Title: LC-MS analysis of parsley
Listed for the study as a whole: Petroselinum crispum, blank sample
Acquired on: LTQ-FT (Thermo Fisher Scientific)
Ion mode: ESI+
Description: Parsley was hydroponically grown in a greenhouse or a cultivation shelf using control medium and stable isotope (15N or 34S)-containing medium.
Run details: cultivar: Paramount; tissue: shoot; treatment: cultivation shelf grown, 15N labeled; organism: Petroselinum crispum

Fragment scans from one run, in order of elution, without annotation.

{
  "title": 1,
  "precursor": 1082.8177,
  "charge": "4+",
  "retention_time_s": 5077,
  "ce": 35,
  "mz_array": [1334.008, 1313.276, 1304.626, 1271.141, 1247.764, 1246.935, 918.229, 917.187, 851.478, 415.291],
  "intensity_array": [8, 13, 99, 31, 51, 62, 9, 100, 21, 21]
}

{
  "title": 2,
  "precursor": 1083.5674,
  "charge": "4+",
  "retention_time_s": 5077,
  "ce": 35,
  "mz_array": [1334.626, 1305.400, 1271.750, 1249.008, 1248.221, 1247.541, 918.042, 917.376, 851.955, 415.377],
  "intensity_array": [23, 100, 44, 24, 46, 64, 26, 79, 21, 20]
}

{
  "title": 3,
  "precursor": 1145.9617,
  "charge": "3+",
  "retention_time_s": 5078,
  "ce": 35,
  "mz_array": [1581.668, 1473.490, 1455.067, 1380.022, 1296.789, 1296.173, 1222.120, 1193.627, 1102.519, 827.270],
  "intensity_array": [29, 100, 31, 25, 37, 66, 58, 41, 26, 28]
}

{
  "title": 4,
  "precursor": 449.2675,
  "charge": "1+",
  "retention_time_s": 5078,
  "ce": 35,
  "mz_array": [431.244, 418.893, 413.242, 407.976, 391.282, 366.097, 350.127, 315.054, 313.093, 182.142],
  "intensity_array": [100, 46, 92, 74, 62, 32, 71, 46, 38, 35]
}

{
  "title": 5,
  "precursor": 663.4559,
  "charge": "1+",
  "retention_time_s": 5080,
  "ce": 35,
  "mz_array": [607.372, 551.384],
  "intensity_array": [100, 45]
}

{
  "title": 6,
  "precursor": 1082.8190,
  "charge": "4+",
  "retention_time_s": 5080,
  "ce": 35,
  "mz_array": [1313.891, 1304.650, 1271.362, 1247.809, 1247.039, 917.495, 916.771, 852.364, 851.354, 515.442],
  "intensity_array": [16, 100, 57, 61, 67, 63, 62, 16, 26, 19]
}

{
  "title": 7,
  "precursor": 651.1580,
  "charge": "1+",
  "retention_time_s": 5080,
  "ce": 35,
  "mz_array": [565.238, 519.241, 433.161, 271.127],
  "intensity_array": [9, 79, 6, 100]
}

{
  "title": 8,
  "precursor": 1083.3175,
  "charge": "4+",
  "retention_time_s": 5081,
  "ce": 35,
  "mz_array": [1334.080, 1305.093, 1271.449, 1248.263, 1247.454, 918.157, 917.404, 852.351, 851.265, 415.404],
  "intensity_array": [33, 100, 35, 77, 80, 57, 96, 24, 23, 23]
}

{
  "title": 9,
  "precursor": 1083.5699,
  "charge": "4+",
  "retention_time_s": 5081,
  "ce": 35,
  "mz_array": [1305.345, 1272.242, 1271.516, 1248.869, 1247.956, 917.725, 916.794, 853.117, 852.222, 415.302],
  "intensity_array": [85, 19, 13, 22, 100, 76, 12, 13, 16, 13]
}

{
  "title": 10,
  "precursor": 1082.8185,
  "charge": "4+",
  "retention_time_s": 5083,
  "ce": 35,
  "mz_array": [1333.843, 1304.772, 1304.083, 1270.970, 1247.853, 1247.061, 917.548, 916.682, 852.090, 415.311],
  "intensity_array": [20, 100, 26, 23, 51, 90, 56, 66, 20, 17]
}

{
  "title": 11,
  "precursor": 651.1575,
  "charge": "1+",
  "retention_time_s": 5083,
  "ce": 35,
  "mz_array": [565.210, 519.208, 433.155, 271.135],
  "intensity_array": [6, 69, 6, 100]
}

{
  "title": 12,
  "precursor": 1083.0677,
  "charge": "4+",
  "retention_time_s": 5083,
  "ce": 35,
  "mz_array": [1333.994, 1304.930, 1304.303, 1271.523, 1248.146, 1247.329, 918.282, 917.326, 852.398, 851.571],
  "intensity_array": [20, 84, 20, 22, 58, 100, 22, 87, 30, 23]
}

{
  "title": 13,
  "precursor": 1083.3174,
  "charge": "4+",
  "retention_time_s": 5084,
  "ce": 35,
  "mz_array": [1313.884, 1305.773, 1304.948, 1271.763, 1248.347, 1247.503, 917.746, 916.974, 852.867, 851.815],
  "intensity_array": [14, 26, 100, 32, 52, 80, 93, 48, 14, 20]
}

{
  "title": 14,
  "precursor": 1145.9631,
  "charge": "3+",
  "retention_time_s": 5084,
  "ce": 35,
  "mz_array": [1473.899, 1473.147, 1464.936, 1455.417, 1377.987, 1133.970, 1062.170, 1005.077, 932.906, 825.259],
  "intensity_array": [56, 70, 100, 40, 39, 62, 75, 39, 43, 63]
}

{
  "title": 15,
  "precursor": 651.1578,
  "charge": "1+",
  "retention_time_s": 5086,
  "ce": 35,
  "mz_array": [565.274, 519.125, 433.171, 271.149],
  "intensity_array": [4, 60, 5, 100]
}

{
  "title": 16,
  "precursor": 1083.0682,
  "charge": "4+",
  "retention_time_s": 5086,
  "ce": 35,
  "mz_array": [1334.137, 1304.939, 1271.562, 1247.939, 1246.966, 918.083, 917.276, 852.497, 850.859, 415.398],
  "intensity_array": [17, 100, 23, 86, 31, 16, 88, 17, 15, 15]
}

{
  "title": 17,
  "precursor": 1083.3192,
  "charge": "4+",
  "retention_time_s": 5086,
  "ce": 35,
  "mz_array": [1305.000, 1271.746, 1248.800, 1247.978, 1247.192, 918.054, 917.383, 852.271, 851.226, 415.333],
  "intensity_array": [100, 35, 11, 84, 44, 48, 63, 16, 12, 15]
}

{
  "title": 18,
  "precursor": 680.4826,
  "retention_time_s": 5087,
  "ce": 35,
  "mz_array": [662.455, 661.824, 605.559, 582.720, 549.302, 483.588, 427.362, 401.848, 367.042, 301.134],
  "intensity_array": [76, 47, 65, 100, 65, 50, 47, 47, 50, 72]
}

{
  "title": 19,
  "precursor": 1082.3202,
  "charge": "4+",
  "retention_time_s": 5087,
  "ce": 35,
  "mz_array": [1333.755, 1312.886, 1304.356, 1270.660, 1260.523, 1254.416, 1246.931, 1246.303, 917.235, 851.654],
  "intensity_array": [34, 20, 100, 23, 22, 22, 75, 73, 55, 23]
}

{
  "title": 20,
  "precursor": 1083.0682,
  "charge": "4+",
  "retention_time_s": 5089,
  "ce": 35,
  "mz_array": [1304.958, 1271.893, 1271.016, 1248.365, 1247.429, 1246.607, 917.995, 917.242, 851.669, 415.335],
  "intensity_array": [93, 25, 16, 38, 100, 18, 33, 94, 21, 21]
}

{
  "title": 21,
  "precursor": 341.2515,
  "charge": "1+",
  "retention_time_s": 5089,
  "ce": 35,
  "mz_array": [323.256, 247.250, 135.035],
  "intensity_array": [100, 9, 5]
}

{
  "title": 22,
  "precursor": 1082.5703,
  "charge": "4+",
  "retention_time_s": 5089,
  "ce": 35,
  "mz_array": [1979.218, 1560.917, 1333.951, 1313.355, 1304.407, 1271.125, 1247.757, 1246.852, 917.431, 916.501],
  "intensity_array": [16, 11, 21, 13, 100, 19, 16, 96, 20, 42]
}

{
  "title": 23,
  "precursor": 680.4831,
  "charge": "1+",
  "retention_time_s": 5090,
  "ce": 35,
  "mz_array": [663.300, 662.670, 580.356, 539.378, 534.698, 490.534, 433.695, 415.445, 394.373, 301.109],
  "intensity_array": [43, 100, 60, 37, 58, 42, 40, 43, 42, 79]
}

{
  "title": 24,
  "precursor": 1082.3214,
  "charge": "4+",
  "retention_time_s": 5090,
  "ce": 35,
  "mz_array": [1333.716, 1304.781, 1303.974, 1254.548, 1247.140, 1246.511, 917.601, 916.924, 915.915, 850.764],
  "intensity_array": [88, 60, 100, 45, 98, 64, 42, 92, 41, 36]
}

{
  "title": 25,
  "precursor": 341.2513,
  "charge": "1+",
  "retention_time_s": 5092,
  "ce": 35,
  "mz_array": [323.261, 247.232, 135.079],
  "intensity_array": [100, 6, 6]
}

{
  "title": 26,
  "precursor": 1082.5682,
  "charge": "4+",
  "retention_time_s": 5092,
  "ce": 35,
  "mz_array": [1314.190, 1312.105, 1304.248, 1271.227, 1248.224, 1247.380, 1246.529, 977.362, 917.265, 415.148],
  "intensity_array": [16, 23, 100, 16, 21, 61, 61, 16, 70, 21]
}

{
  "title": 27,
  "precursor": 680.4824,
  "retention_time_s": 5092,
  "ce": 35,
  "mz_array": [663.508, 662.517, 661.647, 644.530, 630.511, 594.288, 581.145, 511.378, 500.418, 293.354],
  "intensity_array": [61, 100, 42, 28, 16, 19, 17, 18, 15, 18]
}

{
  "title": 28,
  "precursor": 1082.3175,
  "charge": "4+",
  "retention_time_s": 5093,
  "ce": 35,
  "mz_array": [1749.900, 1370.263, 1304.172, 1270.771, 1254.761, 1247.319, 1246.577, 917.079, 851.678, 850.559],
  "intensity_array": [34, 31, 100, 38, 62, 76, 42, 63, 45, 41]
}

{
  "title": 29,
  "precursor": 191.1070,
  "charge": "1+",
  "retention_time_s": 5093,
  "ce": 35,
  "mz_array": [172.981, 163.022, 154.994, 149.004, 144.971, 135.049, 116.995, 106.983, 104.945, 91.010],
  "intensity_array": [100, 52, 59, 21, 62, 10, 14, 9, 10, 9]
}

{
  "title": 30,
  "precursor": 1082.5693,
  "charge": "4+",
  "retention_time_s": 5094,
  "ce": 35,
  "mz_array": [1675.678, 1377.154, 1333.609, 1304.226, 1271.030, 1247.769, 1246.953, 1233.217, 916.751, 851.787],
  "intensity_array": [12, 12, 29, 74, 14, 34, 100, 13, 80, 13]
}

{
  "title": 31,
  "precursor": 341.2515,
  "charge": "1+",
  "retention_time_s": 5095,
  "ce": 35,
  "mz_array": [323.298, 305.296, 247.292, 135.151],
  "intensity_array": [100, 4, 9, 6]
}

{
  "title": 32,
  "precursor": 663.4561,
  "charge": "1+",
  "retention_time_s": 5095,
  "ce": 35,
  "mz_array": [608.395, 607.370, 552.384, 551.363, 495.232],
  "intensity_array": [100, 88, 39, 45, 5]
}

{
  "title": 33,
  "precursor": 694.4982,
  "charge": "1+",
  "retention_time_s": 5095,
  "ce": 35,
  "mz_array": [663.403, 607.423],
  "intensity_array": [100, 5]
}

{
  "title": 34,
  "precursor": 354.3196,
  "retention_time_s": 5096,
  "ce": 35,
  "mz_array": [336.346, 331.052, 313.277, 295.223],
  "intensity_array": [11, 49, 100, 9]
}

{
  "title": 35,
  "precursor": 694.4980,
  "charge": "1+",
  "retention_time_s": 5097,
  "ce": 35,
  "mz_array": [663.396, 607.341],
  "intensity_array": [100, 6]
}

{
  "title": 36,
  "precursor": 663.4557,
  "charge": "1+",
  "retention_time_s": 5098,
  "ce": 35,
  "mz_array": [608.388, 607.353, 552.383, 551.368],
  "intensity_array": [94, 100, 38, 46]
}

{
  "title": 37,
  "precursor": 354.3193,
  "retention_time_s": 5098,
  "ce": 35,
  "mz_array": [336.335, 331.158, 313.304, 295.161],
  "intensity_array": [17, 49, 100, 6]
}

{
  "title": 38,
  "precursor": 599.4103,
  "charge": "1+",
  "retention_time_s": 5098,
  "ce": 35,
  "mz_array": [581.495, 580.891, 553.274, 508.018, 507.407, 391.322, 359.185, 347.284, 233.198, 221.095],
  "intensity_array": [81, 6, 6, 5, 100, 16, 5, 8, 7, 49]
}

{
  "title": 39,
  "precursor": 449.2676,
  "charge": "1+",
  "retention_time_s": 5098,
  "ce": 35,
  "mz_array": [431.268, 430.007, 405.387, 389.351, 387.696, 374.740, 327.107, 279.309, 168.870, 160.078],
  "intensity_array": [100, 38, 23, 37, 16, 15, 25, 21, 17, 15]
}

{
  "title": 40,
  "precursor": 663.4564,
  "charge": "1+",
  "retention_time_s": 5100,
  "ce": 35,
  "mz_array": [607.350, 551.362, 495.424],
  "intensity_array": [100, 44, 5]
}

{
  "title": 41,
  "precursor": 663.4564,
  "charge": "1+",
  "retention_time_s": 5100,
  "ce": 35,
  "mz_array": [608.442, 607.329, 552.352, 551.314],
  "intensity_array": [100, 81, 38, 35]
}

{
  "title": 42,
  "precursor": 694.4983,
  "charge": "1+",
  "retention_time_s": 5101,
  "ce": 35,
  "mz_array": [663.369, 607.476],
  "intensity_array": [100, 6]
}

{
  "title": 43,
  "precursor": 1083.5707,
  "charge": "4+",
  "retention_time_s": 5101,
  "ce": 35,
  "mz_array": [1334.264, 1305.371, 1271.849, 1248.197, 1247.446, 918.085, 917.311, 852.558, 851.740, 415.365],
  "intensity_array": [16, 89, 20, 100, 35, 59, 59, 17, 14, 19]
}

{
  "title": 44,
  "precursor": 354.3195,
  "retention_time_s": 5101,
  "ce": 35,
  "mz_array": [336.376, 331.066, 313.186],
  "intensity_array": [22, 41, 100]
}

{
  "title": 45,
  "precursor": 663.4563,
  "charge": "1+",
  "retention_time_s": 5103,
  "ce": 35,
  "mz_array": [607.367, 551.436, 495.438],
  "intensity_array": [100, 45, 6]
}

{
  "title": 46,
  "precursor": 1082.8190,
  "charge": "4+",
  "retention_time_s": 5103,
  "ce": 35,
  "mz_array": [1334.063, 1304.666, 1271.206, 1248.282, 1247.597, 1246.927, 917.898, 917.099, 851.900, 415.358],
  "intensity_array": [18, 100, 31, 21, 47, 31, 12, 76, 14, 14]
}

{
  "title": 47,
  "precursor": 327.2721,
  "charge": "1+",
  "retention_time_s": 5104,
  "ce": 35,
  "mz_array": [310.242, 309.382, 282.322, 250.291, 249.255, 228.113, 214.135, 142.991, 129.025],
  "intensity_array": [100, 64, 7, 8, 5, 5, 5, 5, 6]
}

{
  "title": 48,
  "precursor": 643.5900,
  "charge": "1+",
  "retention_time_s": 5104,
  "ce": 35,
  "mz_array": [625.457, 623.881, 615.714, 606.778, 597.783, 596.861, 583.196, 545.566, 471.283, 395.445],
  "intensity_array": [100, 10, 13, 11, 9, 15, 12, 10, 14, 9]
}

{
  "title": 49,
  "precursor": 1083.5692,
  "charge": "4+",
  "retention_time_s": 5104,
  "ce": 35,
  "mz_array": [1334.306, 1305.221, 1271.855, 1248.429, 1247.525, 918.719, 917.777, 916.981, 852.329, 415.268],
  "intensity_array": [17, 100, 33, 88, 58, 18, 78, 15, 28, 19]
}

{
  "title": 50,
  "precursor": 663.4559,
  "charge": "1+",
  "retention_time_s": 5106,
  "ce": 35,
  "mz_array": [607.335, 551.351, 495.282],
  "intensity_array": [100, 44, 4]
}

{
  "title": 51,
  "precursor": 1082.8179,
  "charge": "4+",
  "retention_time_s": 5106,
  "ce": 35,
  "mz_array": [1333.935, 1305.350, 1304.452, 1271.298, 1247.795, 1247.084, 1116.995, 917.534, 916.794, 415.279],
  "intensity_array": [27, 32, 100, 31, 75, 64, 21, 55, 72, 17]
}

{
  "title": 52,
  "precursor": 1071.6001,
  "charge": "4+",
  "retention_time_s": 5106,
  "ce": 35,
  "mz_array": [1505.106, 1321.739, 1292.593, 1291.768, 1260.432, 1259.449, 1235.557, 1234.704, 908.746, 844.430],
  "intensity_array": [8, 8, 100, 9, 8, 14, 15, 65, 56, 11]
}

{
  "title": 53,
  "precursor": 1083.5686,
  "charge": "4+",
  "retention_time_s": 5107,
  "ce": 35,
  "mz_array": [1334.572, 1305.926, 1305.235, 1272.022, 1248.168, 1247.068, 918.229, 917.452, 852.221, 415.393],
  "intensity_array": [17, 25, 76, 23, 100, 13, 53, 49, 12, 13]
}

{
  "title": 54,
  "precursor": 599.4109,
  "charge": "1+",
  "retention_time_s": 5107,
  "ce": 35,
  "mz_array": [581.447, 580.755, 543.329, 531.126, 507.461, 493.516, 419.515, 365.408, 299.317, 221.105],
  "intensity_array": [100, 16, 9, 10, 74, 7, 9, 9, 8, 55]
}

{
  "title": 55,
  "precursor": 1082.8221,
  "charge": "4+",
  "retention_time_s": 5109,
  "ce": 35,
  "mz_array": [1334.221, 1304.508, 1271.698, 1247.514, 1246.723, 917.860, 917.019, 916.336, 852.185, 415.307],
  "intensity_array": [36, 100, 27, 81, 44, 44, 79, 23, 20, 23]
}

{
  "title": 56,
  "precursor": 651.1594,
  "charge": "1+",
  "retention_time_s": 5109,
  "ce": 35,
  "mz_array": [565.383, 519.108, 271.138],
  "intensity_array": [4, 67, 100]
}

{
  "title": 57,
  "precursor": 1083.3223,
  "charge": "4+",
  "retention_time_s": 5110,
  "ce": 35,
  "mz_array": [1551.922, 1334.236, 1305.089, 1271.904, 1247.866, 1247.072, 918.163, 917.383, 851.594, 415.443],
  "intensity_array": [13, 18, 77, 28, 100, 18, 17, 68, 13, 13]
}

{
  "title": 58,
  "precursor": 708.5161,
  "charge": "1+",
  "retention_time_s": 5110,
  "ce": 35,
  "mz_array": [663.396, 607.339],
  "intensity_array": [100, 12]
}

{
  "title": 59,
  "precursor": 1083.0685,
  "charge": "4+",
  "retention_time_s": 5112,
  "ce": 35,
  "mz_array": [1377.633, 1334.038, 1304.825, 1271.411, 1247.899, 1247.113, 1180.123, 917.706, 916.907, 860.404],
  "intensity_array": [16, 23, 100, 44, 93, 59, 14, 85, 50, 14]
}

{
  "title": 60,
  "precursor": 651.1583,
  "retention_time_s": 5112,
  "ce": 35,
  "mz_array": [633.440, 519.221, 433.127, 271.065],
  "intensity_array": [4, 68, 5, 100]
}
